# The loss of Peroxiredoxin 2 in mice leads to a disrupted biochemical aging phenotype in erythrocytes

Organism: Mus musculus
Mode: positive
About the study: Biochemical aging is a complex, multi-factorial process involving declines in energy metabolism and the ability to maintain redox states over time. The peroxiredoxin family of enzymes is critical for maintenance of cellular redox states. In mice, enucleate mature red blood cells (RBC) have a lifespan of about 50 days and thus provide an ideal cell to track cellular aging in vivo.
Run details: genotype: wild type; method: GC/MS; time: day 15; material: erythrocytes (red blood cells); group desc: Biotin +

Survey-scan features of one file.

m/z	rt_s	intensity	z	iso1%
86.1	622	6.6e4	-	-
96.1	623	7.1e4	-	-
206.0	623	6.4e4	-	-
206.3	624	1.0e5	-	-
281.2	624	9.2e4	-	-
148.1	624	6.8e4	-	-
327.1	625	1.6e5	1	12
155.8	625	1.2e5	-	-
405.2	625	1.2e5	-	-
406.1	625	6.6e4	-	-
280.9	625	7.2e4	-	-
193.1	626	6.3e4	-	-
190.9	626	1.1e5	-	-
281.2	627	1.1e5	-	-
149.1	627	1.1e5	-	-
264.2	627	9.7e4	-	-
74.2	627	6.7e4	-	-
86.1	628	7.4e4	-	-
74.8	628	1.1e5	-	-
148.1	629	7.6e4	-	-
191.1	629	8.9e4	-	-
209.2	629	9.3e4	-	-
518.5	631	1.6e5	1	36
72.1	631	1.4e5	-	-
188.2	631	2.3e5	-	-
74.1	631	1.6e5	-	-
428.2	631	9.8e4	-	-
100.1	631	9.7e4	-	-
173.9	631	9.5e4	-	-
149.1	631	8.3e4	-	-
189.3	631	7.1e4	-	-
174.3	631	1.4e5	-	-
190.4	631	7.7e4	-	-
132.9	631	7.5e4	-	-
206.6	632	1.8e5	-	-
281.0	632	1.1e5	-	-
221.2	633	6.3e4	-	-
146.4	634	6.3e4	-	-
156.1	634	6.5e4	-	-
74.5	634	7.2e4	-	-
103.3	636	8.8e4	-	-
134.2	636	8.0e4	-	-
149.2	636	7.7e4	-	-
55.2	636	1.9e5	-	-
71.2	636	1.6e5	-	-
89.1	636	1.2e5	-	-
77.1	636	1.2e5	-	-
103.1	636	1.0e5	-	-
89.8	636	9.6e4	-	-
70.1	636	7.5e4	-	-
68.4	636	6.5e4	-	-
76.3	636	6.4e4	-	-
105.0	637	2.9e5	-	-
133.2	637	2.5e5	-	-
55.0	637	2.2e5	-	-
104.1	637	2.1e5	-	-
65.0	637	2.0e5	-	-
247.4	637	1.7e5	-	-
78.0	637	1.4e5	-	-
117.0	637	1.3e5	-	-
69.2	637	1.2e5	-	-
245.4	637	1.1e5	-	-
56.2	637	1.1e5	-	-
119.1	637	1.1e5	-	-
115.1	637	8.7e4	-	-
148.1	637	7.5e4	-	-
132.1	637	6.5e4	-	-
96.2	638	7.7e4	-	-
206.3	638	6.6e4	-	-
72.3	639	8.4e4	-	-
132.7	639	6.9e4	-	-
149.2	640	7.4e4	-	-
209.1	642	9.4e4	-	-
154.1	643	2.0e5	-	-
254.2	643	8.0e4	1	15
77.1	644	9.1e4	-	-
155.2	644	2.4e5	-	-
173.5	644	2.3e5	-	-
115.2	644	1.5e5	-	-
218.1	644	1.4e5	-	-
146.1	644	1.3e5	-	-
102.2	644	1.0e5	-	-
153.3	644	9.2e4	-	-
55.1	644	8.3e4	-	-
71.0	644	7.5e4	-	-
99.1	644	7.3e4	-	-
112.2	644	6.7e4	-	-
186.3	644	6.6e4	-	-
100.1	644	3.1e5	1	10
316.5	644	2.6e5	-	-
200.3	644	2.3e5	-	-
129.2	644	2.3e5	-	-
59.1	644	2.1e5	-	-
72.2	644	2.1e5	-	-
86.2	644	2.0e5	-	-
130.2	644	1.8e5	-	-
172.1	644	1.6e5	-	-
228.1	644	1.5e5	-	-
231.1	644	1.4e5	-	-
88.2	644	1.3e5	-	-
